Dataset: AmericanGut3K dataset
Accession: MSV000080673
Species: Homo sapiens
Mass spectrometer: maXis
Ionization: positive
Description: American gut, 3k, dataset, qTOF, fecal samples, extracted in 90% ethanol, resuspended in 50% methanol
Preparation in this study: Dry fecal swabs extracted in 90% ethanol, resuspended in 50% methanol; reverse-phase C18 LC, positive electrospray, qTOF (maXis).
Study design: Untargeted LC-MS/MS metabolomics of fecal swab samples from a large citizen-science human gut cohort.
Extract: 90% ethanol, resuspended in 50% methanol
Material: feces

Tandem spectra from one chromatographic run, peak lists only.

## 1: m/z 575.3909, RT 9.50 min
M/Z  Intensity
573.3522  1000
572.4253  660
339.2519  368
222.1613  349
164.1124  330
235.1669  330
98.9863  321
233.1737  292
101.0717  283
141.0890  283

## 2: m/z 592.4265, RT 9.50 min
M/Z  Intensity
592.4261  1000
589.3623  763
589.3895  710
255.2338  618
590.3676  382
284.2627  359
389.9126  298
310.3083  275
329.2319  267
540.0878  260

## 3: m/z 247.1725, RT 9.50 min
M/Z  Intensity
124.0863  1000
206.1352  145
230.1435  109
247.1708  84
245.0387  76
148.0869  71
189.0852  66
90.9739  59
178.0500  59
80.9485  51

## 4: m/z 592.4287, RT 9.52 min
M/Z  Intensity
592.4290  1000
590.4431  540
227.1973  489
283.2615  483
589.3586  477
310.3069  341
590.3922  244
255.2301  239
589.5536  239
283.2878  233

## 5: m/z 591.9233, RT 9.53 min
M/Z  Intensity
589.3636  1000
283.2639  671
591.9265  566
588.3892  413
255.2339  399
310.3132  392
589.5530  315
589.4202  308
238.0655  301
227.1809  259

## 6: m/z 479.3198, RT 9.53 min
M/Z  Intensity
479.3218  1000
98.9848  585
311.1370  141
435.3646  108
285.1808  64
268.1750  56
115.8979  55
437.2498  47
267.1691  45
359.2075  45

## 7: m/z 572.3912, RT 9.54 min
M/Z  Intensity
572.3943  1000
570.4125  100
570.4489  74
235.1082  52
98.9849  48
159.0586  46
165.0810  46
485.3402  43
137.8363  42
151.0940  39

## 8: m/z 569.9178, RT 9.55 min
M/Z  Intensity
566.5718  1000
282.3047  985
310.3231  985
311.3108  941
227.2084  912
283.2648  750
137.1433  662
401.1599  544
566.3839  514
136.0845  500

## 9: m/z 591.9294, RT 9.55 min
M/Z  Intensity
310.3065  1000
588.5494  876
583.4173  716
588.8891  691
589.3423  568
589.4190  506
215.1434  481
590.4012  481
506.6713  407
589.5674  395

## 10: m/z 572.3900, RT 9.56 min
M/Z  Intensity
572.3895  1000
227.1988  181
570.4057  164
569.3091  94
283.2593  89
569.4579  55
89.0576  50
243.9142  47
517.5618  46
402.9537  44

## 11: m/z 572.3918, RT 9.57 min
M/Z  Intensity
572.3914  1000
570.4138  221
569.3121  115
283.2598  69
233.1668  65
570.3167  64
227.1990  55
104.0062  40
138.0988  40
552.3887  40

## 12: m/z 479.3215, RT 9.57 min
M/Z  Intensity
479.3241  1000
98.9838  575
256.2643  97
311.1322  88
477.4114  73
228.2252  67
267.1662  58
461.9615  58
431.3532  54
168.0341  49
